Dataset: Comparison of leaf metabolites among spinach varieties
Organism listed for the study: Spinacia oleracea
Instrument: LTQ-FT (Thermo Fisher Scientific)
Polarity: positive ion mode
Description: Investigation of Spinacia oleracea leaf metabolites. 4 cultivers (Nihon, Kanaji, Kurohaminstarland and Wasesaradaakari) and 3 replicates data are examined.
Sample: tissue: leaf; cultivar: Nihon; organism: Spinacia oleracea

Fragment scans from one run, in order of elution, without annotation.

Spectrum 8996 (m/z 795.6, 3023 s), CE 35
strong (>30%): 616.4
medium (5-30%): 598.5 768.1 735.2 532.4 558.9 493.3 517.4 554.6 358.6 519.4 727.1 615.4 475.4 553.1 655.5 752.5 408.9 337.4 641.3 491.5 494.2 502.8 334.0 393.4 750.8 675.2 676.7
weak (<5%): 545.9 594.3 518.8 777.6 759.3 396.0 492.2 269.1

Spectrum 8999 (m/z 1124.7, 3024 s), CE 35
strong (>30%): 1066.6
medium (5-30%): 1106.6 1066.0 995.6
weak (<5%): 1038.7 1096.6 864.6 899.6

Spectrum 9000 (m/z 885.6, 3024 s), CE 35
strong (>30%): 607.2 547.2
medium (5-30%): 857.5 606.6 579.3
weak (<5%): 575.2

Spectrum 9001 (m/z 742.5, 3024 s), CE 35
strong (>30%): 601.4

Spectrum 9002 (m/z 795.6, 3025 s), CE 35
strong (>30%): 616.5 615.8
medium (5-30%): 749.5 517.2 336.3 548.2 519.5 337.6 598.6 778.0 760.3 335.5 334.9 750.7 664.4 497.4 759.7 637.4 639.3 570.6 482.1
weak (<5%): 654.4 542.4 472.1 421.8 339.3 483.8 629.1 757.5 728.8 416.9 541.3 727.2 780.2 643.0 428.3

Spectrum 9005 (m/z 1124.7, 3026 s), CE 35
strong (>30%): 1066.6
medium (5-30%): 1106.6 995.5 1065.7
weak (<5%): 1096.7 1038.7 1067.5 864.4

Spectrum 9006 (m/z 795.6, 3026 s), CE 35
strong (>30%): 616.5
medium (5-30%): 749.4 615.4 598.6 517.4 597.9 519.2 777.1 474.1 594.7 338.1 335.1 506.4 537.6
weak (<5%): 664.9 675.7 583.4 337.2 780.0 521.3 751.4 566.1 684.5 777.8 759.8 532.5 559.4 529.4 518.2 498.2 760.5 350.5 286.3 362.5 584.5 563.1

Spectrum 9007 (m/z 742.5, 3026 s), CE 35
strong (>30%): 601.4

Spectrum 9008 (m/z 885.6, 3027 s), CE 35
strong (>30%): 591.2 609.3
medium (5-30%): 869.3 608.2 548.2 549.3 531.2 859.5 607.3
weak (<5%): 547.2 559.1

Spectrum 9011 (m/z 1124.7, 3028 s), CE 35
strong (>30%): 1066.7 1106.6
medium (5-30%): 1066.1 995.5
weak (<5%): 1096.7 1038.7 864.6

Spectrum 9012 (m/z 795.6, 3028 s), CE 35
strong (>30%): 616.5
medium (5-30%): 517.4 615.4 598.5 760.2 597.7 421.7 457.3 633.2 519.3 749.6 545.4 337.4 664.5 777.5 679.2 780.8 584.8
weak (<5%): 518.5 499.2 335.5 531.3 653.3 374.6 527.4 492.4 334.8 715.0 540.4 552.1 333.4 684.0 436.4 670.8 562.5 491.3

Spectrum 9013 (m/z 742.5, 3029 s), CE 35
strong (>30%): 601.4

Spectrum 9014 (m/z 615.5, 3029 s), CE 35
strong (>30%): 597.4 523.4
medium (5-30%): 541.4 505.6 531.3 337.3 559.5 517.4 339.3 503.4 335.3 317.3 545.4 491.2 598.3 489.4
weak (<5%): 519.5 557.6 425.3 475.5 261.2 504.9 579.5 363.3 431.4 477.3 329.4 513.4 319.4 333.4 371.3 343.4 561.4 443.3 213.0 373.5

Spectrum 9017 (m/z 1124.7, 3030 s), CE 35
strong (>30%): 1066.6
medium (5-30%): 1106.6 995.6
weak (<5%): 1096.7 1038.6

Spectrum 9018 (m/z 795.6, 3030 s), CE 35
strong (>30%): 616.4 615.3
medium (5-30%): 598.5 517.4 597.3 335.2 519.6 654.9 409.3 749.2
weak (<5%): 622.0 750.7 683.5 671.3 555.2 502.3 547.8 513.6 365.5 496.4 505.3 777.4 338.4 557.3 269.2 336.4 560.5 497.3 633.4 408.3 261.4

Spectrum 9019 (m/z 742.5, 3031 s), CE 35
strong (>30%): 601.4

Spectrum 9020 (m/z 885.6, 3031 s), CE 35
strong (>30%): 607.2 547.3
medium (5-30%): 857.5
weak (<5%): 579.4 575.3

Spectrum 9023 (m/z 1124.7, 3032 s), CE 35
strong (>30%): 1066.5
medium (5-30%): 1106.6 995.5
weak (<5%): 1038.7 1096.6 864.6 1067.5

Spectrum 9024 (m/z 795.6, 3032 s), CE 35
strong (>30%): 616.6 598.3 615.7 548.0 519.4
medium (5-30%): 517.4 495.4 597.3 749.2 335.4 665.6 355.2 681.6 516.8 337.5 506.0 667.4 778.5 601.6 587.6 614.8 318.3
weak (<5%): 711.5 442.2 233.7 759.4 259.1 255.3 333.6 295.1 635.4 532.3 742.7 309.4 676.5 420.4

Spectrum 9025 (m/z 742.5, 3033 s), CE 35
strong (>30%): 601.4

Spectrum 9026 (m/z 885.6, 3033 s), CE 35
strong (>30%): 591.2 609.3 869.4
medium (5-30%): 608.4 548.3 549.3 859.7 607.4 531.3
weak (<5%): 547.2

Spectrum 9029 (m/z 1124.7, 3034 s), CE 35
strong (>30%): 1066.7 1066.1
medium (5-30%): 1106.7 995.6 1106.0 1096.5
weak (<5%): 1038.7 864.5 994.5 1067.6

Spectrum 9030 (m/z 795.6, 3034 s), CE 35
strong (>30%): 616.4 615.5 517.3
medium (5-30%): 519.4 583.5 598.4 751.2 597.2 759.8 723.5 749.3 760.5 335.3 712.6 633.6 682.4 724.8
weak (<5%): 780.6 557.4 678.4 338.5 340.2 379.2 541.3 442.4 333.3 539.2 420.1 539.9 778.1 735.1 306.2 359.0 526.0 580.4 563.4

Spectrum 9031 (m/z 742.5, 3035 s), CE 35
strong (>30%): 601.4

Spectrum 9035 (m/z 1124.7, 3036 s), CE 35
strong (>30%): 1066.6
medium (5-30%): 1065.6 1106.7 995.6 1105.8
weak (<5%): 1096.6 1038.7 864.6 994.6

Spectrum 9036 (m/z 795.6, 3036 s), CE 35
strong (>30%): 616.5 615.4
medium (5-30%): 517.4 519.3 598.2 749.0 504.5 559.4 621.7 548.0 777.5 724.4 417.4 473.6
weak (<5%): 498.9 759.2 408.6 476.4 338.3 751.2 760.5 739.9 659.4 558.6 664.6 553.1 300.5 351.2 545.3 749.8 250.1 463.6 336.0 335.2 435.3 596.6

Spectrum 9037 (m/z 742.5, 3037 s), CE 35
strong (>30%): 601.4

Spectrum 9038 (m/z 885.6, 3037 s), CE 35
strong (>30%): 607.2 547.2
medium (5-30%): 857.6 579.4
weak (<5%): 575.3

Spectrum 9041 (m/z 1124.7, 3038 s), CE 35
strong (>30%): 1066.6
medium (5-30%): 1106.6 995.7
weak (<5%): 1096.6 1038.6

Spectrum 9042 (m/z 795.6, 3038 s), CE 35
strong (>30%): 616.5 615.4 519.4 598.5
medium (5-30%): 517.3 597.4 749.9 749.3
weak (<5%): 721.5 327.6 729.4 779.4 722.5 772.3 760.5 636.9 555.4 419.2 659.9 479.3 370.8 739.7 743.1 767.8 685.4 609.4 337.3 620.5 335.3 543.5 675.7 541.5 495.8 678.5 418.3 723.6

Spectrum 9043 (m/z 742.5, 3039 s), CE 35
strong (>30%): 601.4

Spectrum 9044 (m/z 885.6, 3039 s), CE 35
strong (>30%): 607.2 547.3
medium (5-30%): 857.5
weak (<5%): 579.4 575.3

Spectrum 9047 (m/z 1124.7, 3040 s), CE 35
strong (>30%): 1066.7 1066.0 1106.6
medium (5-30%): 995.7 1038.6 1096.6
weak (<5%): 864.5 1062.7 994.9 899.5

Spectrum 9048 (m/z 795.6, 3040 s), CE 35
strong (>30%): 616.5 615.6 519.4
medium (5-30%): 517.3 598.5 559.4 777.8 597.3 749.2 760.2 317.3 482.5 514.1 592.4 609.4 763.3 531.1 757.4 768.7 749.9
weak (<5%): 595.3 262.6 338.4 345.4 472.7 558.6 608.6 587.8 381.7 553.2 660.0 669.5 485.1 675.5 636.6 776.3

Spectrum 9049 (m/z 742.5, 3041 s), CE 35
strong (>30%): 601.4

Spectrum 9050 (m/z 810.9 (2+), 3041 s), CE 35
strong (>30%): 736.5 680.1
medium (5-30%): 722.5 666.0 1164.5 1165.5 737.4 788.5 793.2 787.9 727.8 1221.5 1065.5 681.0 1222.5
weak (<5%): 994.3 1066.4 456.3 779.9 794.0 728.8 1166.6

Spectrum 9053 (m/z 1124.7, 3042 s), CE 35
strong (>30%): 1066.5
medium (5-30%): 1106.6 995.4
weak (<5%): 1096.7 1038.8

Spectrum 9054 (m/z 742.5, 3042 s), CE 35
strong (>30%): 601.4
weak (<5%): 519.4

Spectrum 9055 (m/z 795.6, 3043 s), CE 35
strong (>30%): 616.5 615.4
medium (5-30%): 517.3 519.4 598.5 580.5 767.1 749.2 493.4 504.4 778.5 337.3
weak (<5%): 560.4 357.4 751.3 500.3 583.5 336.3 477.4 335.5 505.5 597.2 424.2 476.3 750.5 682.6 490.5 422.5 531.5 759.3 317.3 777.5 244.2 290.4 287.3 480.3

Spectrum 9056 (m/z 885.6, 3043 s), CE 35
strong (>30%): 607.3 547.2
medium (5-30%): 857.5
weak (<5%): 579.3 575.3
